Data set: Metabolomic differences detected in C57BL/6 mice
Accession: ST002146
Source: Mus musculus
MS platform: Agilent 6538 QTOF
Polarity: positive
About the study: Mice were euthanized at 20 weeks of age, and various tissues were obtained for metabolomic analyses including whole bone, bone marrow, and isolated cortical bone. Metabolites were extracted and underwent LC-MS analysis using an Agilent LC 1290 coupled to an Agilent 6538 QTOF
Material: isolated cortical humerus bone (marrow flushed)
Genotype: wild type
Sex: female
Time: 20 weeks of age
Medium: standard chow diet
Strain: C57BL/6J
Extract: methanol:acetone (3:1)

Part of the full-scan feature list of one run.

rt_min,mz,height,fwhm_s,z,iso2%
7.02,518.318,1.8e5,7,1,-
7.02,104.104,9.4e4,16,1,-
7.02,520.331,8.5e4,7,1,-
7.02,314.027,1.4e4,11,-,-
7.02,586.304,9.8e3,7,1,-
7.04,534.291,1.8e4,7,1,21
7.06,494.319,1.4e4,7,1,-
7.08,510.383,1.8e4,7,1,5
7.11,508.366,4.6e4,7,1,-
7.11,530.351,1.3e4,7,1,-
7.11,468.303,9.5e3,8,1,-
7.13,626.342,1.3e4,8,2,-
7.15,482.353,1.1e5,7,1,4
7.15,504.336,3.2e4,7,1,-
7.15,506.353,9.2e3,8,1,-
7.22,220.100,7.8e3,16,-,-
7.24,133.924,1.2e4,63,-,-
7.33,648.352,9.3e3,8,2,-
7.38,131.927,2.0e4,127,1,-
7.45,114.955,8.6e3,138,-,-
7.72,469.252,9.4e3,8,3,-
7.77,111.940,8.2e3,57,-,-
7.81,138.097,3.2e4,11,-,-
7.81,188.914,1.5e4,110,-,-
7.88,483.927,7.5e3,10,3,-
7.90,238.997,7.7e3,29,-,-
8.04,136.927,2.9e4,328,-,-
8.08,113.961,1.2e4,226,-,-
8.08,498.604,7.5e3,10,3,-
8.11,101.948,6.3e4,469,-,-
8.13,110.067,1.2e4,69,1,-
8.13,230.884,8.2e3,109,-,-
8.24,513.279,7.6e3,8,3,-
8.27,214.915,1.3e4,78,-,-
8.42,112.954,8.5e3,219,-,-
8.42,527.951,7.5e3,7,3,-
8.45,122.961,7.8e4,289,-,-
8.52,118.919,2.8e4,335,-,-
8.58,138.097,2.5e4,14,-,-
8.67,109.940,7.5e4,286,-,-
9.24,258.107,8.4e3,11,1,-
9.26,104.104,1.7e4,11,1,-
9.97,138.097,1.8e4,16,-,-
11.42,138.101,1.4e4,15,-,-
11.49,156.887,7.4e3,373,-,-
11.92,138.097,1.2e4,20,-,-
12.62,138.097,1.2e4,38,-,-
13.46,138.097,1.0e4,26,-,-
14.26,138.097,9.1e3,35,-,-
14.53,124.086,9.6e4,142,-,-
14.89,138.101,7.5e3,19,-,-
17.64,194.932,1.1e4,283,-,-
17.69,124.082,3.9e4,14,-,-
17.73,113.006,1.1e4,232,-,-
17.87,106.001,7.0e4,418,-,-
18.25,141.957,7.3e3,16,-,-
18.44,140.956,9.2e3,275,-,-
18.46,181.981,7.3e3,263,-,-
18.62,124.082,2.3e4,16,-,-
18.69,120.964,8.1e3,34,-,-
18.87,112.954,1.2e4,170,-,-
19.03,131.999,2.4e4,301,-,-
19.05,141.953,1.0e4,119,-,-
19.09,122.961,1.2e5,207,-,-
19.09,109.940,1.1e5,203,-,-
19.12,120.968,9.1e3,23,-,-
19.14,104.005,3.5e4,267,-,-
19.14,100.953,9.4e3,159,-,-
19.32,115.956,9.2e3,174,-,-
19.37,113.961,1.7e4,185,-,-
19.39,123.962,8.9e3,204,-,-
19.53,120.964,8.3e3,19,-,-
19.71,107.947,8.5e3,199,-,-
19.80,120.968,7.6e3,16,-,-
20.00,120.968,7.1e3,12,-,-
20.66,141.953,7.8e3,59,-,-
21.66,100.953,7.3e3,30,-,-
21.98,164.925,1.4e4,35,-,-
22.11,107.965,4.1e4,31,-,-
22.18,125.087,1.3e5,31,1,-
22.18,147.087,1.1e4,38,-,-
22.20,138.101,2.0e5,34,1,-
22.20,152.115,2.7e4,27,-,-
22.32,166.128,2.0e4,33,-,-
22.36,217.103,1.4e4,34,-,-
22.43,139.104,1.4e4,22,-,-
22.45,184.883,9.5e3,42,1,-
22.61,243.936,1.1e4,56,-,-
22.70,284.326,2.0e4,63,1,-
22.75,218.915,1.3e4,76,-,-
22.77,216.918,3.4e4,119,-,-
22.86,200.950,1.4e4,75,-,-
22.89,336.925,7.3e3,29,-,-
22.95,336.918,9.4e3,40,-,-
22.98,352.890,9.2e3,119,-,-
23.00,138.097,7.4e4,42,-,-
23.07,362.924,2.1e4,29,-,-
23.11,217.103,1.2e4,69,-,-
23.14,472.898,8.3e3,108,-,-
23.23,540.878,1.1e4,83,-,-
23.25,556.856,9.1e3,79,-,-
23.36,760.812,1.1e4,108,-,-
23.48,420.875,1.1e4,8,-,-
23.48,624.837,1.0e4,116,-,-
23.50,404.905,7.4e3,34,-,-
23.57,608.866,1.3e4,110,-,-
23.59,692.827,1.1e4,104,1,-
23.59,896.784,8.8e3,99,-,-
23.68,138.101,6.7e4,44,-,-
23.68,1178.758,7.1e3,64,-,-
23.70,200.950,1.1e4,50,-,-
23.73,828.802,9.4e3,102,-,-
23.79,1110.775,9.6e3,78,1,13
23.79,744.839,7.8e3,76,-,-
23.82,137.106,1.9e4,138,-,-
23.82,420.875,1.1e4,23,-,-
23.82,676.854,9.5e3,120,-,-
23.84,702.850,2.6e4,104,-,-
23.84,964.773,7.1e3,94,-,-
23.88,556.848,8.7e3,16,-,-
24.02,556.856,7.3e3,44,1,-
24.43,138.097,4.8e4,7,-,-
